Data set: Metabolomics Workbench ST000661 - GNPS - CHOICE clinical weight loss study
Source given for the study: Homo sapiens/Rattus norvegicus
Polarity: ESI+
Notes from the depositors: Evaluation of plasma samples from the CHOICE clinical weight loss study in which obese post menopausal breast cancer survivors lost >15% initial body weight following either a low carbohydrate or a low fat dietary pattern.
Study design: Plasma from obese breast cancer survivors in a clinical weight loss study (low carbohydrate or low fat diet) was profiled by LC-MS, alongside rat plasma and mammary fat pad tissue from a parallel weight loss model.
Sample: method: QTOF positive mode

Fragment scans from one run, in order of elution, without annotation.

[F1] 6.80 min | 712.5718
[694.5596,90] [677.5311,238] [661.5396,452] [659.5527,44] [659.5153,52]
[643.5231,44] [617.5125,43] [594.4795,42] [589.4837,626] [577.5100,62]
[573.4876,345] [553.4192,109] [551.5110,54] [532.5316,80] [531.5406,53]
[439.3221,108] [421.2932,776] [405.3345,46] [405.3037,125] [393.2686,137]
[383.3181,999] [377.2632,45] [349.2802,43] [317.2470,72] [277.2175,342]
[266.2782,83] [265.2713,176] [264.2697,153] [261.2252,228] [261.2172,65]
[259.2056,107] [243.2108,45] [239.2431,54] [175.1114,46] [163.1483,48]
[161.1342,62]

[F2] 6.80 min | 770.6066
[770.6002,999] [629.5423,699] [628.5392,101] [627.5350,67] [184.0737,246]

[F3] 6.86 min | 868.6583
[868.6479,223] [850.6697,17] [840.6788,29] [810.6027,999] [808.0486,11]
[683.5848,62] [681.5844,20] [603.5311,32] [184.0742,166]

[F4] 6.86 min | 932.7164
[932.7195,999] [915.6998,55] [915.6786,19] [897.7296,12] [897.6860,303]
[881.6785,52] [879.6581,36] [863.6636,58] [847.6722,12] [845.6466,18]
[813.6614,12] [797.5803,18] [781.5797,27] [775.5756,46] [757.5526,19]
[659.4540,352] [643.4561,28] [641.4323,82] [627.4701,40] [605.4779,490]
[603.5562,16] [603.4668,70] [601.5312,14] [589.4792,17] [587.4865,12]
[587.4604,47] [585.4414,18] [571.4588,13] [569.4537,16] [543.3707,14]
[529.3933,12] [367.2428,12] [313.2702,15] [293.2118,212] [277.2175,11]
[275.2000,16]

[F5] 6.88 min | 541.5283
[541.5312,218] [524.1733,20] [524.1510,49] [524.1343,55] [523.5195,999]
[523.4624,112] [522.5131,29] [521.5165,107] [508.0959,38] [505.5049,182]
[503.5042,19] [493.5078,19] [420.0363,17] [418.0311,29] [340.2933,21]
[329.9565,26] [286.0436,38] [285.2885,47] [285.0480,58] [284.2838,81]
[284.0519,60] [283.2812,59] [283.0535,72] [282.2829,24] [282.2726,21]
[282.0507,55] [267.2796,159] [266.2742,336] [265.2717,380] [264.2698,197]
[258.2125,30] [257.2625,18] [254.2801,34] [253.2902,23] [253.2750,23]
[252.2669,36]

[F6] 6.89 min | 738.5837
[736.1923,20] [720.5349,48] [703.5513,13] [687.5569,15] [685.5485,11]
[615.4976,22] [597.5250,285] [484.2831,71] [452.3138,24] [434.3043,14]
[421.2982,13] [409.3317,24] [378.2776,599] [361.2751,999] [330.2821,18]
[293.2840,42] [280.3008,61] [269.2273,35] [203.1797,41] [185.1327,10]
[171.1167,12] [135.1176,10] [133.1012,19] [131.0866,15] [121.1023,17]
[119.0863,17]

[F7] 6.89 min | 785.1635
[603.5380,317] [549.4804,22] [378.3129,37] [378.2775,238] [361.2779,291]
[293.2842,16] [280.3089,72] [280.2961,80] [187.1466,26] [185.0821,52]
[184.0940,26] [184.0736,999] [171.1189,38] [133.0847,22] [124.9981,48]
[117.0738,41]

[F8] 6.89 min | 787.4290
[785.1073,42] [185.0767,137] [184.0739,999] [125.0003,44] [86.0980,20]

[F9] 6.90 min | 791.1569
[789.6183,13] [788.1108,20] [787.6357,20] [787.6140,14] [772.6089,20]
[755.5599,54] [606.5528,208] [605.5506,999] [601.5053,57] [600.5135,17]
[599.4631,17] [524.3709,21] [493.3464,17] [352.2906,18] [341.3115,17]
[187.0818,59] [186.0788,198] [185.0771,237] [184.0743,718] [124.9996,43]
[86.0977,15]

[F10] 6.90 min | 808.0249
[790.6468,127] [790.6156,143] [789.6402,143] [789.6085,239] [787.6299,175]
[787.6030,397] [786.6041,580] [772.6070,236] [749.6043,636] [749.5530,78]
[749.5252,310] [749.4904,47] [748.6140,139] [625.5145,354] [607.5495,168]
[603.5298,348] [601.5320,83] [576.5164,340] [575.5121,163] [527.3715,299]
[527.3356,195] [510.3851,192] [509.3451,115] [508.3984,153] [507.3617,357]
[494.3889,189] [492.3740,113] [474.3362,148] [301.2871,59] [267.2955,56]
[263.2565,55] [185.0721,116] [184.0730,999]

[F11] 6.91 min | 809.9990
[808.0441,12] [791.6459,53] [750.5135,59] [626.5222,54] [604.5375,20]
[184.0735,999] [125.0002,23] [86.0995,12]

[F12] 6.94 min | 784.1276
[765.6165,30] [765.5675,20] [733.5992,19] [642.5590,30] [527.3760,11]
[482.3529,31] [439.3797,16] [185.0778,71] [184.0735,999] [124.9963,37]
[86.0988,22]
